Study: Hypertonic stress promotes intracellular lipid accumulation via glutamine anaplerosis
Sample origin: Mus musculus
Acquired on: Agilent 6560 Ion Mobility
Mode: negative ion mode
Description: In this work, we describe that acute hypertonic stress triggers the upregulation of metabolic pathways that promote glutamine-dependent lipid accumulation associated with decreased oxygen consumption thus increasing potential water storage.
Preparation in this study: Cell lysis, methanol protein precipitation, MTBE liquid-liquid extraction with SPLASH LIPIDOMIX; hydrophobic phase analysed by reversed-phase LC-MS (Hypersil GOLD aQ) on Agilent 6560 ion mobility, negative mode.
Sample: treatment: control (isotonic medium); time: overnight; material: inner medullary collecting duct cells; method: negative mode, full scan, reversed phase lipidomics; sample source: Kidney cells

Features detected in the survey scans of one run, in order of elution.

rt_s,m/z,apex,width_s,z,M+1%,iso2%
1081,357.1900,9.8e3,20,-,-,-
1081,431.2273,7.7e3,19,-,-,-
1082,273.1339,1.4e4,468,-,-,-
1082,703.7324,1.4e4,36,-,-,-
1082,155.0711,1.1e4,379,-,-,-
1082,185.0814,9.2e3,71,-,-,-
1082,297.2429,8.7e3,6,-,-,-
1082,373.1859,8.7e3,47,-,-,-
1082,243.1230,7.7e3,14,-,-,-
1083,229.1439,1.2e4,422,-,-,-
1083,215.0922,1.1e4,93,-,-,-
1083,794.9504,9.4e3,19,-,-,-
1083,260.9957,9.3e3,7,-,-,-
1083,355.2845,8.1e3,16,-,-,-
1084,981.0616,1.1e4,444,-,-,-
1084,201.1126,8.6e3,29,-,-,-
1084,744.9549,7.6e3,8,-,-,-
1085,369.0339,1.1e4,20,-,-,-
1086,705.0390,1.4e4,501,-,-,-
1086,975.0610,1.1e4,447,-,-,-
1086,1087.0697,9.4e3,385,-,-,-
1087,244.9945,1.4e4,11,-,-,-
1087,507.0214,1.4e4,444,-,-,-
1087,241.0082,1.2e4,19,-,-,-
1087,1007.0639,1.2e4,440,-,-,-
1087,271.0016,1.0e4,9,-,-,-
1087,489.2712,7.9e3,20,-,-,-
1087,1201.0831,7.8e3,30,-,-,-
1088,263.0014,1.3e4,27,-,-,-
1088,1044.9331,1.2e4,275,-,-,-
1088,245.0015,1.2e4,19,-,-,-
1088,266.9986,1.1e4,13,-,-,-
1088,369.1920,7.5e3,11,-,-,-
1089,286.9986,2.0e4,288,-,-,-
1089,294.9996,1.3e4,31,-,-,-
1089,1294.9154,1.1e4,145,-,-,-
1089,1039.0665,1.0e4,398,-,-,-
1089,214.9957,9.4e3,9,-,-,-
1090,765.0441,1.4e4,505,-,-,-
1090,216.9914,1.3e4,340,-,-,-
1090,223.0010,1.1e4,14,-,-,-
1090,1139.0752,8.8e3,330,-,-,-
1090,1141.0762,8.5e3,360,-,-,-
1091,453.0147,1.6e4,446,-,-,-
1091,1449.9750,1.6e4,25,1,84,-
1091,625.0325,1.5e4,448,-,-,-
1091,557.0266,1.4e4,446,-,-,-
1091,771.0449,1.4e4,450,-,-,-
1091,735.0428,1.4e4,450,-,-,-
1091,1457.0289,8.8e3,9,-,-,-
1091,1171.0793,8.8e3,349,-,-,-
1091,212.9959,8.8e3,11,-,-,-
1091,1193.0784,7.9e3,13,-,-,-
1092,659.0339,1.5e4,451,-,-,-
1092,343.0045,1.4e4,364,-,-,-
1092,799.0482,1.3e4,453,-,-,-
1092,292.9978,1.2e4,49,-,-,-
1092,267.0050,1.1e4,19,-,-,-
1092,979.0616,1.1e4,438,-,-,-
1092,1063.0664,9.6e3,395,-,-,-
1092,1099.0722,9.5e3,389,-,-,-
1092,257.1748,8.0e3,29,-,-,-
1092,387.2012,7.9e3,9,-,-,-
1093,609.0303,1.5e4,446,-,-,-
1093,429.0160,1.5e4,224,-,-,-
1093,304.9971,1.4e4,39,-,-,-
1093,337.0067,1.4e4,9,-,-,-
1093,855.0509,1.2e4,451,-,-,-
1093,1094.9292,1.2e4,276,-,-,-
1093,1244.9190,1.2e4,171,-,-,-
1093,935.0579,1.1e4,442,-,-,-
1093,1131.0726,9.1e3,382,-,-,-
1093,1179.0785,7.6e3,11,-,-,-
1094,713.4940,1.2e4,20,-,-,-
1094,1003.0620,1.1e4,443,-,-,-
1094,265.0089,1.0e4,28,-,-,-
1094,1031.0625,1.0e4,432,-,-,-
1094,1183.0802,7.6e3,45,-,-,-
1095,417.0126,1.7e4,447,-,-,-
1095,375.0052,1.5e4,286,-,-,-
1095,543.0259,1.5e4,344,-,-,-
1095,255.0043,1.1e4,29,-,-,-
1095,1023.0652,1.0e4,431,-,-,-
1095,1077.0675,9.1e3,388,-,-,-
1096,653.0354,1.3e4,448,-,-,-
1096,685.0381,1.3e4,451,-,-,-
1096,1144.9260,1.1e4,273,-,-,-
1096,714.0149,1.0e4,19,-,-,-
1096,1153.0758,8.6e3,121,-,-,-
1097,264.9907,1.5e4,28,-,-,-
1097,757.0431,1.4e4,441,-,-,-
1097,1163.0759,8.1e3,83,-,-,-
1097,431.2277,7.9e3,23,-,-,-
1097,166.9938,7.9e3,15,-,-,-
1097,1185.0816,7.9e3,125,-,-,-
1098,192.9905,1.7e4,291,-,-,-
1098,621.0325,1.4e4,451,-,-,-
1098,747.0422,1.4e4,448,-,-,-
1098,242.9875,1.4e4,6,-,-,-
1098,474.2849,1.1e4,278,-,-,-
1098,260.9967,9.8e3,11,-,-,-
1098,1047.0645,9.6e3,389,-,-,-
1099,701.0374,1.4e4,450,-,-,-
1099,727.0382,1.4e4,447,-,-,-
1099,845.0500,1.3e4,442,-,-,-
1099,1423.9598,9.2e3,17,1,80,-
1099,243.0039,9.1e3,6,-,-,-
1100,269.0004,1.9e4,431,-,-,-
1100,595.0260,1.5e4,448,-,-,-
1100,244.9850,1.5e4,7,-,-,-
1100,489.0184,1.4e4,275,-,-,-
1100,769.0442,1.4e4,448,-,-,-
1100,913.0570,1.2e4,495,-,-,-
1100,266.9878,1.2e4,19,-,-,-
1100,925.0575,1.2e4,483,-,-,-
1100,1117.0712,9.6e3,389,-,-,-
1101,254.9876,1.6e4,55,-,-,-
1101,381.0076,1.6e4,294,-,-,-
1101,553.0249,1.3e4,451,-,-,-
1101,245.0013,1.3e4,7,-,-,-
1101,1189.0802,7.7e3,95,-,-,-
1102,973.0598,1.1e4,441,-,-,-
1103,297.0012,1.5e4,287,-,-,-
1103,593.0299,1.5e4,449,-,-,-
1103,321.0086,1.5e4,20,-,-,-
1103,241.0053,1.3e4,16,-,-,-
1103,369.0323,1.1e4,5,-,-,-
1103,1051.0668,9.8e3,392,-,-,-
1103,717.7456,8.5e3,29,-,-,-
1104,236.9967,1.8e4,289,-,-,-
1104,591.0293,1.5e4,449,-,-,-
1104,763.0439,1.3e4,501,-,-,-
1104,915.0559,1.2e4,453,-,-,-
1104,927.0579,1.1e4,450,-,-,-
1104,270.9970,1.1e4,8,-,-,-
1104,271.0170,9.5e3,8,-,-,-
1104,1111.0724,9.3e3,385,-,-,-
1105,1375.9615,1.3e4,32,1,83,-
1105,305.0198,1.1e4,39,-,-,-
1105,1071.0689,9.4e3,392,-,-,-
1106,433.0138,2.0e4,444,-,-,-
1106,537.0218,1.7e4,446,-,-,-
1106,565.0259,1.6e4,444,-,-,-
1106,222.9986,1.0e4,26,-,-,-
1106,1105.0701,8.9e3,379,-,-,-
1106,212.9956,8.7e3,14,-,-,-
1106,666.5090,8.5e3,176,-,-,-
1106,207.0040,7.8e3,18,-,-,-
1106,1199.0821,7.7e3,26,-,-,-
1107,266.9992,1.2e4,20,-,-,-
1107,255.0034,1.1e4,6,-,-,-
1108,467.0160,1.6e4,446,-,-,-
1108,481.0176,1.6e4,295,-,-,-
1108,407.0103,1.5e4,420,-,-,-
1108,787.0454,1.4e4,451,-,-,-
1108,240.9909,1.0e4,5,-,-,-
1108,238.9948,8.9e3,9,-,-,-
1109,493.0208,1.5e4,449,-,-,-
1109,879.0539,1.2e4,502,-,-,-
1109,995.0621,1.0e4,442,-,-,-
1109,357.1901,8.4e3,40,-,-,-
1109,1167.0777,8.2e3,85,-,-,-
1110,413.0116,1.8e4,427,-,-,-
1110,242.9904,1.7e4,27,-,-,-
1110,897.0550,1.2e4,444,-,-,-
1110,296.9958,1.1e4,13,-,-,-
1110,927.9477,9.2e3,20,-,-,-
1110,1109.0717,8.7e3,380,-,-,-
1111,345.0075,1.5e4,286,-,-,-
1111,264.9951,1.4e4,15,-,-,-
1111,1067.0685,9.6e3,391,-,-,-
1111,1103.0699,9.0e3,390,-,-,-
1112,335.0057,1.5e4,330,-,-,-
1112,459.0170,1.4e4,448,-,-,-
1112,272.9962,1.4e4,13,-,-,-
1112,489.0147,1.3e4,13,-,-,-
1112,273.0149,1.3e4,13,-,-,-
1112,953.0595,1.1e4,437,-,-,-
1112,170.9876,7.9e3,26,-,-,-
1112,1195.0785,7.6e3,50,-,-,-
1113,336.9988,1.6e4,15,-,-,-
1113,463.0165,1.5e4,404,-,-,-
1113,539.0245,1.4e4,448,-,-,-
1113,585.0277,1.4e4,452,-,-,-
1114,449.0157,1.6e4,274,-,-,-
1114,571.0277,1.3e4,453,-,-,-
1114,889.0538,1.2e4,454,-,-,-
1114,337.0272,1.2e4,15,-,-,-
1114,222.9980,9.5e3,25,-,-,-
1114,387.2018,8.5e3,22,-,-,-
1114,1442.0126,7.9e3,13,1,104,-
1115,245.0011,1.3e4,6,-,-,-
1115,327.0019,1.3e4,44,-,-,-
1115,1201.0807,7.8e3,108,-,-,-
1116,1187.0811,7.6e3,104,-,-,-
1117,299.0006,1.5e4,11,-,-,-
1117,1203.0807,7.9e3,37,-,-,-
1118,613.0287,1.5e4,447,-,-,-
1118,224.9979,1.4e4,289,-,-,-
1118,347.0068,1.3e4,353,-,-,-
